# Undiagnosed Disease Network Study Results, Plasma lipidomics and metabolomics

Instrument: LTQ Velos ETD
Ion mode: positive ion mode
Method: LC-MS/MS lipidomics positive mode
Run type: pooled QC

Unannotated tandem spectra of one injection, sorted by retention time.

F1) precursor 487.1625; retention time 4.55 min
strong (>30%): 431.3891 469.1869 470.3680
medium (5-30%): 255.2678 267.1750 283.0401 357.1496 375.1265 381.2324 399.3590 426.2756 427.2818 430.7755 441.4823 443.1597 451.4031 452.3787
weak (<5%): 123.0667 239.1986 297.1514 298.9747 313.2193 343.1923 355.0157 389.1458 428.3591 429.3179 455.2127

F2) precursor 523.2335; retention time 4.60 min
strong (>30%): 465.1718 504.6134
medium (5-30%): 267.1482 279.1403 309.2379 363.1994 365.3010 393.3186 409.0927 419.2538 435.2723 463.2433 487.5586 505.4302
weak (<5%): 321.2745 351.0851 353.2054 361.1963 405.1924 423.2628

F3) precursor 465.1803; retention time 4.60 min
strong (>30%): 387.1714 433.1378
medium (5-30%): 409.0959
weak (<5%): 331.0916

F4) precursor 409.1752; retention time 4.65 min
strong (>30%): 391.2661
medium (5-30%): 123.0254 181.2138 193.1222 209.1628 223.1208 237.1037 245.0831 265.2221 279.1250 291.2249 293.0825 295.1777 307.2859 309.3078 319.2579 321.2367 331.0948 335.1799 347.2126 349.2216 351.2534 362.7302 363.3722 373.2419 377.1551 390.3569 392.2269

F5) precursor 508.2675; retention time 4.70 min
strong (>30%): 122.0308
medium (5-30%): 123.1402 157.1576 378.3148 445.4571 449.3034 489.4234 490.3321 491.2669
weak (<5%): 393.3304 448.1896 450.2567 473.3223

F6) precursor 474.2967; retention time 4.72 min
strong (>30%): 439.2751 457.2709
medium (5-30%): 123.0956 169.0732 255.1341 387.2423 397.2203 399.2007 423.3492 438.4441 455.4247 456.3414
weak (<5%): 157.1430 227.1159 327.2963 414.2565 437.3788

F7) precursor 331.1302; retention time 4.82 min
strong (>30%): 175.0366 253.0318 275.1167 313.2667 314.2272
medium (5-30%): 123.1381 169.1448 171.1621 177.1969 181.0976 201.2571 203.1533 227.1661 231.1078 243.1168 245.2976 254.2711 255.0071 257.2324 271.2044 273.2535 285.2613 295.2057 296.2466 303.3210 312.2984
weak (<5%): 113.1057 191.1474

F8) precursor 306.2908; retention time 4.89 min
strong (>30%): 288.2466 289.1208
medium (5-30%): 99.0851 115.0571 125.0805 157.1813 169.1835 185.2133 207.2468 243.1795 246.1960 247.2589 260.3025 270.2583 271.1678
weak (<5%): 121.1309 123.1519 225.2198 229.1534 264.2518

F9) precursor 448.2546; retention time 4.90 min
strong (>30%): 169.0782 318.0275 353.1552 354.1321 391.1529 392.2498 413.2942 430.3224 431.1872
medium (5-30%): 97.1002 99.0466 109.0661 111.1255 113.0486 115.1077 123.0695 125.0199 140.9934 157.0697 171.1535 187.1439 204.1510 243.0864 371.2307 373.2361 403.3079 412.4761 429.3283

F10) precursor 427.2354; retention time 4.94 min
strong (>30%): 185.1115 297.1589 315.2319 367.2210 409.3144
medium (5-30%): 123.0917 137.0591 182.9585 195.1335 203.1578 223.1729 237.0898 239.1529 251.1537 253.1815 267.1922 269.2417 295.2123 311.1557 323.1578 339.2203 353.2419 369.2137 381.3091 385.1861 391.1806 408.3734 410.4036

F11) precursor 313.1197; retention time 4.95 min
strong (>30%): 83.0764 257.0433 295.1598
medium (5-30%): 109.0935 111.1021 137.0929 169.1059 171.1400 174.9961 181.1265 183.0691 185.2044 195.1092 207.2479 213.1995 225.0993 227.1220 231.1419 239.1489 249.1826 253.1573 255.1897 267.2663 271.1960 277.2293 281.2544 294.2916 296.0691

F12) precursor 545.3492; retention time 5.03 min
strong (>30%): 510.2728 527.3668 528.3356
medium (5-30%): 209.0361 223.0622 239.2137 283.1509 341.1852 355.1983 415.2202 423.3217 425.1519 441.4211 447.1851 455.2594 457.2357 468.3069 469.3323 471.2332 485.1595 486.4124 487.3561 489.0995 499.3585 501.3766 509.2822 513.3773 526.5667

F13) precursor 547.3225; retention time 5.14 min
strong (>30%): 528.7422 529.4520 530.3077
medium (5-30%): 229.2078 262.1991 303.1330 311.2868 315.2060 333.2391 361.3270 389.1204 417.3203 427.2773 431.2633 433.2399 443.3756 447.2283 459.2474 470.4035 483.4220 485.4383 487.3080 489.3513 491.2562 501.4151 511.3608 512.4152 538.6638

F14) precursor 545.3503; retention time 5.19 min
strong (>30%): 527.2945 528.3826 536.1975
medium (5-30%): 195.1757 209.1302 255.1882 283.1842 343.1780 355.1293 359.1324 415.3185 423.3582 429.1628 447.0536 455.3877 457.3292 465.7495 468.5136 469.4427 483.2392 485.2628 487.3421 489.2307 501.1946 509.3374 510.2824 513.2338 536.9714

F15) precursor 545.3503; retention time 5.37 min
strong (>30%): 527.2836 528.3221 536.2269
medium (5-30%): 283.1564 322.2529 331.2959 344.1213 345.0810 365.6584 366.4049 372.3007 457.2470 478.3765 485.4944 487.2669 510.3228 526.5239 536.9709
weak (<5%): 267.3083 269.0997 355.2017 415.2932 443.3665 446.2720 447.1887 451.3792 453.4436 507.4167

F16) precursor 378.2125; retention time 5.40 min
strong (>30%): 97.0664 99.0036 113.1140 115.1277 157.0545 248.1984 317.9702 360.2356 361.2571
medium (5-30%): 95.1049 101.0974 111.0875 123.1562 125.1242 138.9522 141.1617 142.1740 159.1443 195.1867 231.0914 262.3069 289.2640 290.3448 301.1484 311.2945 320.1780 342.3265 343.2737

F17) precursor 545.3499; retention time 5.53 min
strong (>30%): 272.2585 273.2622 274.2647
weak (<5%): 171.0606 270.1566 355.2721 482.2067 529.8357

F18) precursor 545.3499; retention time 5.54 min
strong (>30%): 272.2773 273.2591
medium (5-30%): 274.2867
weak (<5%): 527.5758

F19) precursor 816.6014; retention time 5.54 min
strong (>30%): 758.5341
medium (5-30%): 272.2265 757.5639

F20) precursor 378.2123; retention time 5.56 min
strong (>30%): 99.0512 113.1262 141.1319 157.1488 360.3317 361.2223
medium (5-30%): 97.0407 101.1176 109.1472 111.1450 123.1504 125.1279 137.1467 171.1771 191.2038 195.1767 227.1688 248.2033 262.2774 280.1143 290.2282 318.1027 320.2843 322.2612 332.3763 342.3312 343.2299 359.3514

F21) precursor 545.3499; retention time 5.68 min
strong (>30%): 272.2442 273.2414
medium (5-30%): 274.2509 415.3241 457.4012 510.2588 526.5884 527.4957 528.4218

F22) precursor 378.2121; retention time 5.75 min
strong (>30%): 97.0699 99.1082 113.1136 115.1057 157.1261 360.2288 361.1466
medium (5-30%): 101.1229 123.0817 124.1007 125.0734 141.0312 142.1401 155.1518 159.0833 171.1801 227.2057 231.0653 248.2319 285.3280 289.2765 295.2736 315.3422 318.1894 320.2672 321.2901 343.2555 359.2515

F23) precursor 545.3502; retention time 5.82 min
strong (>30%): 183.9642 457.2104 526.4351 527.5983 528.4127
medium (5-30%): 178.9844 185.1274 185.9784 227.2688 313.2194 339.7119 369.3788 413.4348 415.2498 417.4631 423.2738 441.7461 443.4110 463.2543 473.3761 485.4576 487.4653 489.0987 499.4985 509.9807 511.4769 529.0428 536.3641

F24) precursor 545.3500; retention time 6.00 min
strong (>30%): 526.3750 527.4660
medium (5-30%): 184.0991 185.0708 229.1848 415.4028 499.5449 510.4992 528.4665
weak (<5%): 227.1672 318.3061

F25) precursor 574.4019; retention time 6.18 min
strong (>30%): 481.0874 539.4536 556.4982 557.4063
medium (5-30%): 153.1933 195.1882 267.1958 277.3147 289.3372 317.3543 351.3335 357.2726 369.0638 385.2686 401.3517 444.5448 445.2723 481.8802 487.4561 497.2825 499.5130 511.5338 514.2823 523.3909 538.4620 542.4229 555.5902 574.4100

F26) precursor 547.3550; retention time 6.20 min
strong (>30%): 127.1037 131.9894 153.0526 169.0672 238.8238 261.8446 285.0156 347.6959 456.0978 528.5053

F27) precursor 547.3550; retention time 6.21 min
strong (>30%): 451.2960 487.3385 512.3101 528.7433 529.4161 530.3680 547.3525
medium (5-30%): 285.3383 333.1536 363.2625 364.3006 375.1080 377.2567 407.2995 416.0815 417.2903 431.0380 432.3771 452.4034 473.1508 475.2250 485.3313 486.7265 488.3821 489.3055 503.3727 511.1429 515.3558

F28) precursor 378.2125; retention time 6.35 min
strong (>30%): 97.0910 99.0461 101.1374 113.0550 115.1515 123.0355 157.0366 248.1713 318.0017 359.3287 360.2776 361.1575
medium (5-30%): 95.0903 109.1340 125.0305 137.1119 139.0975 141.0887 155.1253 159.1909 171.0880 195.1842 227.1860 231.1522 262.2660 290.1208 327.2893 343.2123

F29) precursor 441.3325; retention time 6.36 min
strong (>30%): 311.1441 381.2928 405.3314 423.2890 424.2918 432.7658
medium (5-30%): 123.0139 137.1332 179.0766 181.1541 183.1631 197.0894 209.1638 237.1743 253.2445 255.2001 269.2451 281.1695 295.0721 297.0143 309.1795 315.2823 325.3431 337.2980 353.3097 367.2253 383.2777 395.4057

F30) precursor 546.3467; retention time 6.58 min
strong (>30%): 184.0735 185.0772
medium (5-30%): 103.0389 186.0779 546.3445
weak (<5%): 104.1071

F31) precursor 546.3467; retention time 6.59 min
strong (>30%): 184.0786 185.0811 527.3903 528.4062 529.3805
medium (5-30%): 186.0608

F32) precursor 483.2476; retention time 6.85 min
strong (>30%): 104.1070 184.0736 483.2491
medium (5-30%): 146.9820 337.2744 464.3142

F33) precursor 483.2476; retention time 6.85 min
strong (>30%): 184.0744 464.3429 465.3146
medium (5-30%): 104.1140 146.9508 359.2679

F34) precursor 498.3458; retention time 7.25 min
strong (>30%): 184.0850 185.0290 479.3566 480.3358
medium (5-30%): 186.0617

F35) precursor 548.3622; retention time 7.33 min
strong (>30%): 529.4596 530.4542
medium (5-30%): 184.0743 185.0652

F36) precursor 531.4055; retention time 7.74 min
strong (>30%): 104.1070 184.0737 185.0773
medium (5-30%): 105.1102 186.0781 512.3929 513.3958 531.4051

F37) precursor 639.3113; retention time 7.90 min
strong (>30%): 527.1873 582.2466 583.2498
medium (5-30%): 393.0865 394.0902 395.0921 526.1843 639.3126

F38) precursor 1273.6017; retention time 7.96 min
strong (>30%): 525.1799 581.2424
medium (5-30%): 154.9932 155.9258 199.9619 209.1110 358.8034 393.0900 492.9522 526.1567 553.1968 611.3188 637.3052 695.9844 736.1218 752.7967 754.0792 920.9622 944.4203 1050.5690 1117.0203 1119.4160 1158.7427

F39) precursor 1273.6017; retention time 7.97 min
strong (>30%): 581.2252 637.2953
medium (5-30%): 525.1873

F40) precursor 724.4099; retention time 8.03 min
strong (>30%): 550.2855 574.5276 593.3051 638.4218 706.5458 707.5549
medium (5-30%): 310.9175 329.1755 345.1988 365.4002 421.2571 472.2551 506.4005 517.6883 530.9615 534.3184 594.5453 620.2130 637.4159 649.4965 664.4476 665.5006 671.7925 675.5784 687.5383 688.5305 689.5214 705.6572

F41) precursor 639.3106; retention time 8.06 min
strong (>30%): 527.1873 583.2497
medium (5-30%): 393.0871 394.0900 395.0924 526.1845 582.2466 639.3124

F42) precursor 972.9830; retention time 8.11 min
strong (>30%): 726.7606 854.7733 911.6613 913.4854 954.8307 955.7585
medium (5-30%): 212.0413 221.2716 243.2138 313.1370 402.2649 470.7473 515.3921 538.4060 553.4921 655.6223 659.5048 679.4314 682.4933 703.6506 727.5880 747.6295 759.7562 773.5530 821.7666 841.8541 873.5115 897.5613

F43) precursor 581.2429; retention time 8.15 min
strong (>30%): 393.0870 525.1813 581.2432
medium (5-30%): 184.0737 239.0473 337.0242 469.1187
weak (<5%): 147.1172

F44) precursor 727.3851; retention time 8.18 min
strong (>30%): 613.2703 669.3322 727.3853
medium (5-30%): 369.1827 557.2114

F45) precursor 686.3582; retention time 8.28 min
strong (>30%): 669.5171
medium (5-30%): 429.1385 431.1563 626.4450 627.4014 651.3402 668.8050

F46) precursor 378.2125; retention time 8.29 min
strong (>30%): 319.1944
medium (5-30%): 99.0438
weak (<5%): 97.0646 337.2052

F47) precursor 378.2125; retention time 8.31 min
strong (>30%): 319.2142
medium (5-30%): 99.0594 115.0702 157.1398 195.1544 343.2558 359.3469 360.2902 361.2149
weak (<5%): 123.1273 248.0983 320.2099 337.1811

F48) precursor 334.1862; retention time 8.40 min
strong (>30%): 169.0866 171.1776 316.2448 317.1889
medium (5-30%): 97.1129 109.1368 113.1507 115.1423 123.1418 125.1476 139.0769 149.1303 157.0656 167.0549 203.2036 204.2187 211.0931 215.1440 227.1087 229.1518 256.0387 257.1659 274.2039 276.1516 290.2023 299.2263 302.2938 306.0780

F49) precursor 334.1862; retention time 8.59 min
strong (>30%): 316.2043 317.1950
medium (5-30%): 99.0492 101.1329 109.1155 111.0818 115.1502 127.1166 131.1264 139.1671 141.1676 155.0739 157.1116 164.2105 167.1475 169.0572 171.2008 204.2254 205.9344 215.1685 241.2700 257.1976 274.2102 289.2548 299.2696
weak (<5%): 153.2021 255.1227 276.1743

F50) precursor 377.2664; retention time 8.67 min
strong (>30%): 195.1207 359.2773
medium (5-30%): 99.1248 123.0808 157.1626 158.1502 247.2655 289.1901 303.3187 317.2991 319.2235 331.2318 335.2460 341.2916 342.3087 349.3018 360.2642
weak (<5%): 89.1247 193.1514 227.2062 251.2372 265.2198

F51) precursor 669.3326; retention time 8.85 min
strong (>30%): 369.1830 557.2075 613.2699 669.3321
medium (5-30%): 181.0263 283.1100 313.1204
